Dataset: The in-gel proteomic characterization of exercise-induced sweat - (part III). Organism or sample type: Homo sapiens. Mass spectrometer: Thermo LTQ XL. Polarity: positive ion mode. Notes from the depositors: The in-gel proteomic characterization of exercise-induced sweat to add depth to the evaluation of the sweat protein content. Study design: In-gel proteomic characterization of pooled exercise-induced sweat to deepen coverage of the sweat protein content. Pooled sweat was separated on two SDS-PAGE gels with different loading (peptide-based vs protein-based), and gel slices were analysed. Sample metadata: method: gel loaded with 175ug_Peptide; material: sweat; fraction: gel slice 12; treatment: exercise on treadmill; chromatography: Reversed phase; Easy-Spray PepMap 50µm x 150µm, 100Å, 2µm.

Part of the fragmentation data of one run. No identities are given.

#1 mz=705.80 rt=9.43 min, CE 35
570.18: 827
571.11: 494
591.97: 999
592.82: 366
612.72: 678
660.71: 305
670.91: 205
678.56: 259
688.21: 682
689.21: 384

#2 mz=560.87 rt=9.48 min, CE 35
159.04: 167
424.85: 804
447.02: 476
466.37: 345
467.21: 223
513.33: 181
542.13: 723
542.98: 999
543.79: 164
560.57: 212

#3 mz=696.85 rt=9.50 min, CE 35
560.87: 999
582.11: 31
582.90: 64
602.34: 42
678.22: 33
679.08: 65

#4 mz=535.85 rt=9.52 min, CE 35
421.15: 161
421.92: 999
439.81: 461
441.13: 50
516.98: 80
517.93: 97
519.02: 158
520.10: 91
521.26: 38

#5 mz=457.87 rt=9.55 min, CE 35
158.98: 623
343.40: 216
344.06: 141
363.17: 103
363.96: 159
394.93: 137
414.45: 106
416.97: 138
439.74: 999
440.81: 175

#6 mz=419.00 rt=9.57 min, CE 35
304.94: 86
324.22: 50
325.03: 146
330.11: 68
331.05: 31
342.27: 40
401.00: 999
402.09: 54
402.99: 138

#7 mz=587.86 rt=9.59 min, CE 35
452.92: 356
474.29: 130
475.13: 144
487.96: 108
494.34: 89
495.02: 170
570.07: 322
570.99: 999
571.90: 92
588.22: 180

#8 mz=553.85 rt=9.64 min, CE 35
158.94: 565
417.03: 240
438.94: 737
439.99: 328
459.01: 246
459.65: 252
509.12: 174
534.89: 999
536.00: 929
553.89: 184

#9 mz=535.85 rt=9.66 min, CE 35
420.83: 70
421.95: 999
439.76: 444
441.94: 43
517.25: 72
517.97: 158
518.90: 93
520.00: 102

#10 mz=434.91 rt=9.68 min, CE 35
299.00: 163
339.93: 83
340.82: 999
341.42: 90
358.70: 161
391.01: 120
399.11: 102
416.12: 441
416.96: 727
417.96: 85

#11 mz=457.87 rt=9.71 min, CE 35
158.99: 999
321.97: 121
343.81: 301
363.24: 220
363.96: 128
413.87: 122
439.14: 208
439.95: 738
440.93: 350
457.96: 218

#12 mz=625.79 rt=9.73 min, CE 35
489.28: 478
490.17: 342
510.80: 543
511.89: 642
530.95: 388
532.01: 329
549.77: 195
607.01: 704
608.02: 999
626.18: 241

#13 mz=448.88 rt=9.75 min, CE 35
158.91: 227
280.86: 279
312.90: 238
334.13: 368
334.98: 646
354.37: 351
355.13: 216
402.81: 260
430.10: 336
431.00: 999

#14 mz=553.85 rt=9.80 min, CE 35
158.88: 641
439.10: 529
458.24: 193
459.08: 259
460.02: 515
468.56: 302
535.18: 999
536.07: 504
536.80: 328
553.98: 432

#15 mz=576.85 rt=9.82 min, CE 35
355.20: 158
439.97: 449
461.83: 531
462.69: 333
479.28: 196
483.15: 365
530.82: 166
557.88: 468
558.83: 999
559.55: 222

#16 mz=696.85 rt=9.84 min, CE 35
560.88: 999
582.00: 32
582.92: 65
678.07: 39

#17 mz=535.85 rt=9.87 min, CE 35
398.73: 36
421.94: 999
439.08: 60
439.72: 342
490.11: 41
516.96: 72
517.92: 184
519.03: 68
520.06: 42
520.96: 32

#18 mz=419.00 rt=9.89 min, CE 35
304.74: 95
324.92: 255
329.09: 36
330.05: 105
331.01: 62
360.64: 42
400.49: 98
401.12: 999
402.05: 147
403.08: 371

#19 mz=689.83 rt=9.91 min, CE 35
511.01: 225
554.80: 396
576.40: 999
596.35: 304
597.00: 362
613.03: 210
656.49: 200
662.80: 213
672.17: 655
672.98: 306

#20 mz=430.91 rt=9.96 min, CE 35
158.98: 999
294.89: 151
316.27: 45
317.02: 157
336.84: 187
341.20: 121
342.11: 314
343.16: 187
411.87: 58
412.88: 219

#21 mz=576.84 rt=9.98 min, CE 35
441.08: 205
461.88: 228
462.76: 421
482.89: 354
510.21: 150
548.56: 232
558.06: 548
558.96: 999
575.30: 142
576.93: 165

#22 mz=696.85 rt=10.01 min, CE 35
560.87: 999
581.85: 62
582.85: 102
678.37: 52
679.06: 46

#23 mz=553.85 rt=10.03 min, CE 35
158.98: 408
417.98: 202
439.10: 538
440.04: 281
458.71: 321
508.56: 196
513.33: 225
535.28: 999
535.89: 947
537.05: 213

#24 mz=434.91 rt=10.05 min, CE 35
321.05: 321
335.04: 149
340.29: 221
341.04: 999
357.98: 148
363.08: 183
393.44: 174
416.20: 799
416.93: 774
417.84: 250

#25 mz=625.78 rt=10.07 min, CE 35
488.88: 302
511.04: 724
511.86: 297
530.92: 302
531.80: 211
582.31: 198
584.87: 170
606.80: 457
607.91: 999
608.76: 183

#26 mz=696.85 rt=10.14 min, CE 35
560.24: 72
560.94: 999
583.02: 91
679.07: 55

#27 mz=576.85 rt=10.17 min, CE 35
440.30: 235
441.01: 588
462.26: 236
463.01: 544
482.84: 572
513.86: 170
532.89: 406
548.08: 157
558.18: 999
559.08: 995

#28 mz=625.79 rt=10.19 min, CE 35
488.92: 302
490.01: 213
510.94: 811
511.83: 353
528.31: 212
530.81: 239
531.91: 209
606.80: 737
607.77: 999
608.79: 168

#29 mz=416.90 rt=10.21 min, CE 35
302.87: 260
322.92: 140
326.89: 225
327.92: 667
329.05: 498
345.40: 61
398.25: 168
398.91: 459
399.89: 999
417.24: 91

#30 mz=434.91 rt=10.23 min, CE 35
319.96: 112
340.80: 999
362.29: 102
388.79: 64
390.34: 91
391.28: 100
399.13: 82
416.05: 287
416.93: 741
417.88: 102

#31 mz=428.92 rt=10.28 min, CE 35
158.95: 999
294.89: 131
316.98: 108
320.92: 44
336.83: 236
340.99: 131
342.06: 303
343.11: 173
411.83: 59
412.84: 164

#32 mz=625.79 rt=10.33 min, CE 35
489.03: 347
510.97: 745
511.92: 425
530.91: 235
531.70: 291
605.97: 375
606.89: 918
607.82: 999
608.83: 343
625.71: 374

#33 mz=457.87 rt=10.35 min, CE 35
158.95: 815
228.22: 185
321.86: 278
344.04: 318
362.83: 219
363.82: 496
417.05: 238
439.06: 234
439.90: 999
440.97: 340

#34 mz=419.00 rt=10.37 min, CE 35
304.93: 117
324.95: 191
329.10: 54
330.20: 101
347.12: 31
382.98: 35
400.38: 180
401.10: 999
403.11: 315

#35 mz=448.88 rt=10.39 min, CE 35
158.98: 187
280.96: 348
312.96: 195
335.10: 445
353.82: 106
354.67: 290
388.26: 120
404.99: 203
430.82: 999
431.79: 226

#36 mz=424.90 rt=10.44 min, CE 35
158.93: 999
310.02: 68
330.91: 153
406.14: 92
406.92: 137

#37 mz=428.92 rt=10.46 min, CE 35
158.89: 999
294.41: 37
295.05: 138
316.88: 169
336.89: 227
340.99: 184
342.07: 400
343.11: 169
412.36: 139
413.05: 217

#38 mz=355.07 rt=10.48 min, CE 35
267.11: 999
284.78: 131
336.91: 46
339.10: 35

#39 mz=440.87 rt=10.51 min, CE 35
158.94: 999
305.16: 47
325.99: 107
326.86: 43
346.95: 125
399.35: 42
421.80: 556
422.81: 475
423.77: 299
440.66: 44

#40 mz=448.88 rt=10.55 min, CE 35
281.02: 212
332.99: 165
334.74: 473
352.73: 363
354.79: 999
386.11: 168
391.03: 151
429.07: 280
429.97: 306
430.87: 912

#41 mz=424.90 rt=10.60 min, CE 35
158.90: 999
310.79: 60
330.96: 164
381.10: 37
384.05: 36
406.08: 59
407.07: 167

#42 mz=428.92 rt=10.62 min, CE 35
158.87: 999
294.39: 61
295.04: 146
316.95: 126
336.89: 206
341.07: 104
342.07: 350
343.10: 160
412.30: 115
413.03: 167

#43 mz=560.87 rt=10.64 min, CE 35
386.26: 96
423.99: 144
424.85: 532
447.05: 262
465.97: 182
466.84: 243
516.98: 164
541.60: 199
542.92: 999
543.83: 121

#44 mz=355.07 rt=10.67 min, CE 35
267.02: 999
284.95: 131
336.94: 75
339.25: 40

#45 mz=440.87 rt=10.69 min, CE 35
158.96: 999
298.23: 36
347.06: 131
399.99: 47
410.38: 59
420.07: 41
421.84: 587
422.90: 536
423.89: 119
440.72: 92

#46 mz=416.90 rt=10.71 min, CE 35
302.93: 315
323.04: 141
326.98: 576
328.02: 962
329.08: 662
345.88: 109
397.98: 110
398.89: 753
399.86: 999
416.75: 226

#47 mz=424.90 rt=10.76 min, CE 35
158.85: 999
288.98: 45
310.99: 65
331.10: 136
406.08: 82
406.99: 223

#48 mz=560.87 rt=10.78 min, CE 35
159.05: 187
423.94: 329
424.98: 313
445.20: 93
447.03: 295
467.05: 495
524.29: 128
541.94: 537
542.95: 999
543.96: 113

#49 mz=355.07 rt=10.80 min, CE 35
266.98: 999
284.88: 126
336.98: 50
339.06: 44

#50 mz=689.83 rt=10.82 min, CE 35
531.81: 212
547.58: 271
555.06: 350
576.62: 999
596.90: 677
646.64: 189
660.60: 176
671.81: 586
672.78: 497
674.03: 237

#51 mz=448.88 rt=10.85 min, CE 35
159.01: 170
280.86: 303
334.18: 274
334.97: 362
354.94: 223
372.48: 97
416.89: 135
430.76: 999
432.19: 162
448.81: 156

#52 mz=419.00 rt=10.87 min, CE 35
305.07: 99
325.06: 180
329.11: 58
330.13: 62
342.90: 47
374.90: 67
400.96: 999
401.98: 112
403.05: 314
418.77: 43

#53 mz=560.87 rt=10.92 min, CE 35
158.86: 121
425.05: 384
445.80: 124
446.95: 247
466.88: 718
519.85: 176
532.94: 122
541.97: 582
542.89: 999
560.75: 247

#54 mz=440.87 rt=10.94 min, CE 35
158.90: 999
304.85: 46
326.02: 32
327.01: 118
347.05: 130
398.81: 33
399.75: 34
421.79: 580
422.97: 317
423.97: 129

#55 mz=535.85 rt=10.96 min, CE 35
421.25: 99
421.94: 999
439.25: 81
439.89: 329
440.94: 52
517.12: 107
518.03: 150
519.19: 138
520.11: 61
521.09: 33

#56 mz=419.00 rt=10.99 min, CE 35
305.06: 122
324.95: 230
329.21: 37
330.05: 70
400.42: 162
401.03: 999
401.80: 80
403.04: 339

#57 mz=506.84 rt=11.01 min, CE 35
392.36: 265
393.08: 156
410.99: 364
412.35: 118
412.99: 206
424.28: 119
461.80: 134
487.99: 646
488.94: 701
489.87: 999

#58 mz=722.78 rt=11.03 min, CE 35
452.99: 245
587.94: 247
588.86: 654
609.73: 999
610.87: 669
652.67: 114
658.18: 125
679.00: 223
706.66: 971
707.78: 680

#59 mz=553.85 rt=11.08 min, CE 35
158.93: 292
417.11: 144
438.88: 147
439.93: 360
459.04: 212
459.75: 172
481.97: 137
510.05: 187
535.01: 437
535.94: 999

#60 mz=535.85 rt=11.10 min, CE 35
421.92: 999
439.27: 91
439.89: 314
441.00: 48
517.02: 56
517.98: 133
519.03: 86
520.01: 36
521.10: 30
